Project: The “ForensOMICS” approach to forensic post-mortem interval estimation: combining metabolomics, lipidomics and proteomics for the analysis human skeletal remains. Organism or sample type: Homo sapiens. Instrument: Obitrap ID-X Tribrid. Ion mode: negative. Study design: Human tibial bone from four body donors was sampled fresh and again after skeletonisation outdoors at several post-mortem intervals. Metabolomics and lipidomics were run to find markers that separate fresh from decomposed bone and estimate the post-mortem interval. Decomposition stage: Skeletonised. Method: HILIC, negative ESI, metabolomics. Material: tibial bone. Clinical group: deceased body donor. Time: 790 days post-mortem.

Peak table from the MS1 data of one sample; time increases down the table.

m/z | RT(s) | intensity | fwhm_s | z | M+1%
593.476 | 210 | 4.4e4 | 21 | - | -
387.095 | 210 | 3.7e4 | 6 | 1 | 34
456.344 | 210 | 2.8e4 | 14 | - | -
625.150 | 210 | 2.5e4 | 43 | 1 | 49
719.147 | 211 | 1.1e5 | 6 | 1 | 66
797.162 | 211 | 2.5e4 | 3 | - | -
727.387 | 212 | 2.8e4 | 11 | - | -
594.479 | 214 | 2.2e4 | 14 | - | -
444.222 | 214 | 8.1e4 | 5 | 1 | 43
466.243 | 214 | 6.8e4 | 5 | - | -
763.462 | 214 | 5.3e4 | 3 | 1 | 58
634.470 | 215 | 4.3e4 | 6 | - | -
645.469 | 217 | 2.8e4 | 6 | - | -
495.440 | 217 | 2.7e4 | 9 | - | -
710.464 | 217 | 2.4e4 | 10 | - | -
650.805 | 217 | 2.3e4 | 13 | - | -
586.458 | 218 | 3.4e4 | 7 | - | -
613.478 | 218 | 3.0e4 | 8 | - | -
596.487 | 219 | 5.9e4 | 9 | - | -
448.848 | 219 | 2.7e4 | 7 | - | -
678.814 | 219 | 2.3e4 | 11 | - | -
575.466 | 219 | 8.1e4 | 12 | 1 | 53
608.524 | 219 | 4.4e4 | 7 | - | -
511.435 | 219 | 3.0e4 | 9 | - | -
572.443 | 221 | 2.9e4 | 12 | 1 | 60
390.902 | 221 | 2.4e4 | 28 | - | -
582.472 | 221 | 3.9e4 | 10 | 1 | 54
1075.577 | 221 | 3.8e4 | 5 | 1 | 75
1029.588 | 222 | 3.1e4 | 5 | - | -
696.448 | 222 | 2.8e4 | 10 | - | -
689.392 | 222 | 2.4e4 | 8 | - | -
599.462 | 222 | 4.2e4 | 9 | - | -
356.305 | 223 | 5.9e4 | 6 | 1 | 25
414.365 | 223 | 2.4e4 | 21 | - | -
610.825 | 223 | 2.3e4 | 23 | - | -
554.485 | 223 | 3.9e4 | 5 | - | -
372.141 | 223 | 2.5e4 | 12 | - | -
553.481 | 225 | 1.0e5 | 6 | - | -
574.448 | 226 | 7.4e4 | 6 | - | -
602.444 | 226 | 4.1e4 | 6 | - | -
534.487 | 226 | 4.0e4 | 10 | 1 | 35
377.299 | 226 | 2.4e4 | 6 | - | -
413.362 | 226 | 9.4e4 | 14 | - | -
519.407 | 229 | 3.9e4 | 6 | - | -
535.383 | 229 | 3.3e4 | 29 | - | -
517.246 | 229 | 2.3e4 | 4 | - | -
472.238 | 229 | 2.2e4 | 21 | - | -
380.294 | 229 | 9.4e4 | 6 | 1 | 29
773.486 | 229 | 2.3e4 | 14 | - | -
459.325 | 230 | 5.0e4 | 6 | 1 | 36
559.471 | 230 | 3.1e4 | 16 | - | -
454.388 | 232 | 2.8e4 | 6 | - | -
423.325 | 232 | 2.7e4 | 5 | - | -
553.329 | 232 | 3.6e4 | 4 | - | -
582.818 | 232 | 2.5e4 | 4 | - | -
642.507 | 232 | 2.2e4 | 13 | - | -
409.367 | 233 | 3.4e4 | 11 | - | -
569.404 | 234 | 4.8e4 | 12 | 1 | 37
655.300 | 234 | 3.8e4 | 13 | - | -
723.288 | 234 | 2.4e4 | 13 | - | -
368.258 | 234 | 8.4e4 | 5 | 1 | 22
442.240 | 234 | 7.5e4 | 6 | - | -
829.711 | 234 | 5.7e4 | 11 | 1 | 68
469.333 | 234 | 2.2e4 | 9 | - | -
566.245 | 235 | 1.1e5 | 5 | 1 | 41
452.268 | 235 | 8.1e4 | 6 | 1 | 30
682.488 | 235 | 6.6e4 | 11 | 1 | 54
444.237 | 235 | 6.0e4 | 6 | 1 | 34
398.305 | 235 | 4.2e4 | 6 | 1 | 36
787.665 | 235 | 3.8e4 | 10 | - | -
735.480 | 235 | 3.6e4 | 6 | 1 | 41
788.667 | 235 | 3.2e4 | 3 | - | -
519.326 | 236 | 7.2e4 | 15 | 1 | 33
730.327 | 236 | 5.2e4 | 42 | - | -
603.497 | 236 | 3.1e4 | 12 | 1 | 54
652.811 | 236 | 2.4e4 | 26 | - | -
568.402 | 236 | 1.1e5 | 17 | - | -
587.313 | 236 | 4.6e4 | 13 | 1 | 42
571.434 | 236 | 2.4e4 | 5 | - | -
473.253 | 236 | 2.3e4 | 5 | - | -
441.357 | 237 | 6.0e4 | 6 | - | -
715.123 | 237 | 2.5e4 | 8 | - | -
377.299 | 237 | 2.3e4 | 10 | - | -
468.329 | 239 | 5.7e4 | 14 | - | -
595.492 | 239 | 2.7e4 | 10 | - | -
656.823 | 239 | 4.8e4 | 89 | - | -
560.502 | 239 | 2.3e4 | 9 | - | -
394.273 | 240 | 3.7e4 | 5 | 1 | 40
604.459 | 241 | 4.4e4 | 7 | 1 | 26
368.294 | 241 | 2.4e4 | 5 | - | -
714.841 | 242 | 2.2e4 | 45 | - | -
423.310 | 243 | 8.9e4 | 6 | 1 | 30
467.292 | 243 | 3.0e4 | 6 | - | -
788.550 | 243 | 3.0e4 | 6 | - | -
616.458 | 243 | 2.7e4 | 5 | - | -
477.320 | 244 | 9.3e4 | 6 | 1 | 39
495.302 | 244 | 8.8e4 | 5 | 1 | 43
522.320 | 244 | 4.6e4 | 5 | 1 | 32
684.338 | 244 | 3.9e4 | 41 | - | -
447.254 | 244 | 2.5e4 | 8 | - | -
794.507 | 245 | 5.5e4 | 6 | 1 | 57
361.124 | 245 | 5.1e4 | 145 | - | -
742.545 | 246 | 2.9e4 | 5 | 1 | 46
707.472 | 247 | 3.7e4 | 6 | - | -
647.484 | 248 | 4.4e4 | 9 | 1 | 51
715.471 | 248 | 2.2e4 | 15 | - | -
446.261 | 250 | 2.7e4 | 6 | - | -
1022.691 | 250 | 2.3e4 | 7 | - | -
505.331 | 251 | 8.1e4 | 16 | - | -
412.121 | 251 | 7.4e4 | 176 | - | -
1021.688 | 251 | 4.2e4 | 6 | - | -
1011.659 | 251 | 2.8e4 | 5 | 1 | 72
796.164 | 253 | 6.8e4 | 6 | 1 | 56
691.500 | 253 | 3.2e4 | 8 | 1 | 41
629.512 | 253 | 2.3e4 | 27 | - | -
917.171 | 253 | 2.9e4 | 6 | 1 | 74
664.561 | 254 | 3.9e4 | 6 | - | -
439.414 | 254 | 4.8e4 | 9 | 1 | 34
495.366 | 254 | 2.9e4 | 6 | - | -
778.511 | 255 | 2.9e4 | 4 | 1 | 56
737.541 | 256 | 3.8e4 | 5 | 1 | 49
619.307 | 256 | 3.0e4 | 8 | 1 | 48
846.507 | 257 | 3.6e4 | 6 | - | -
506.334 | 257 | 3.4e4 | 6 | - | -
605.513 | 257 | 2.6e4 | 13 | - | -
828.514 | 258 | 5.7e4 | 5 | 1 | 46
845.504 | 258 | 6.5e4 | 5 | - | -
818.485 | 258 | 2.8e4 | 6 | 1 | 57
509.456 | 259 | 8.0e4 | 9 | 1 | 44
798.813 | 259 | 2.3e4 | 69 | - | -
717.517 | 260 | 3.8e4 | 8 | 1 | 43
464.833 | 262 | 2.3e4 | 21 | - | -
507.367 | 265 | 3.3e4 | 7 | 1 | 46
991.775 | 266 | 3.4e4 | 5 | - | -
655.419 | 266 | 2.3e4 | 5 | - | -
413.123 | 267 | 2.3e4 | 5 | - | -
377.294 | 268 | 5.4e4 | 3 | - | -
678.813 | 268 | 2.4e4 | 51 | - | -
1033.785 | 268 | 3.3e4 | 8 | 1 | 66
561.486 | 269 | 2.5e4 | 54 | - | -
724.809 | 271 | 3.7e4 | 107 | - | -
536.503 | 272 | 8.3e4 | 7 | 1 | 41
914.788 | 275 | 2.5e4 | 8 | - | -
593.404 | 276 | 5.4e4 | 6 | - | -
617.489 | 276 | 4.9e4 | 5 | 1 | 32
785.474 | 276 | 4.1e4 | 7 | 1 | 43
781.484 | 276 | 3.5e4 | 7 | - | -
549.450 | 276 | 3.0e4 | 6 | - | -
717.488 | 277 | 5.8e4 | 8 | 1 | 48
644.508 | 277 | 3.6e4 | 5 | 1 | 42
853.461 | 277 | 2.7e4 | 8 | 1 | 55
711.470 | 277 | 2.4e4 | 5 | - | -
766.563 | 278 | 2.8e4 | 6 | - | -
1135.703 | 278 | 5.0e4 | 8 | 1 | 75
580.529 | 278 | 4.6e4 | 6 | - | -
913.787 | 278 | 3.1e4 | 7 | - | -
880.649 | 278 | 2.4e4 | 9 | 1 | 80
594.407 | 278 | 2.2e4 | 5 | - | -
522.321 | 279 | 1.0e5 | 6 | 1 | 38
573.317 | 279 | 3.0e4 | 6 | - | -
469.378 | 279 | 2.6e4 | 5 | 1 | 32
495.302 | 279 | 4.3e4 | 5 | - | -
420.904 | 280 | 2.4e4 | 5 | - | -
875.487 | 282 | 2.6e4 | 8 | - | -
516.836 | 282 | 3.0e4 | 7 | - | -
461.341 | 282 | 2.3e4 | 8 | - | -
705.516 | 283 | 3.1e4 | 7 | - | -
1133.688 | 284 | 2.2e4 | 12 | - | -
575.466 | 285 | 7.3e4 | 6 | 1 | 40
383.145 | 285 | 3.1e4 | 24 | - | -
764.565 | 285 | 2.9e4 | 9 | - | -
461.304 | 286 | 5.2e4 | 6 | 1 | 40
666.456 | 286 | 2.9e4 | 6 | 1 | 45
763.561 | 287 | 5.3e4 | 11 | - | -
606.414 | 287 | 3.1e4 | 6 | 1 | 38
1119.709 | 288 | 2.9e4 | 6 | 1 | 89
795.500 | 288 | 2.6e4 | 6 | 1 | 43
871.651 | 289 | 4.4e4 | 10 | 1 | 77
693.469 | 293 | 2.9e4 | 7 | - | -
497.339 | 294 | 4.6e4 | 6 | 1 | 39
621.344 | 294 | 4.3e4 | 6 | 1 | 42
390.901 | 294 | 2.9e4 | 66 | - | -
607.528 | 294 | 3.1e4 | 6 | - | -
730.826 | 294 | 2.7e4 | 32 | - | -
524.357 | 295 | 4.4e4 | 6 | 1 | 38
506.334 | 295 | 3.8e4 | 5 | - | -
495.302 | 295 | 2.5e4 | 6 | - | -
505.331 | 295 | 6.7e4 | 7 | - | -
619.307 | 295 | 2.3e4 | 4 | - | -
396.289 | 296 | 6.4e4 | 6 | 1 | 28
637.430 | 297 | 2.9e4 | 6 | - | -
411.382 | 297 | 4.5e4 | 25 | - | -
607.419 | 298 | 4.4e4 | 6 | - | -
377.300 | 298 | 2.5e4 | 6 | - | -
692.853 | 299 | 2.3e4 | 61 | - | -
653.508 | 300 | 2.3e4 | 8 | - | -
792.796 | 301 | 2.5e4 | 64 | - | -
549.450 | 301 | 5.1e4 | 5 | 1 | 30
616.505 | 302 | 4.3e4 | 6 | 1 | 36
643.524 | 302 | 3.0e4 | 6 | 1 | 45
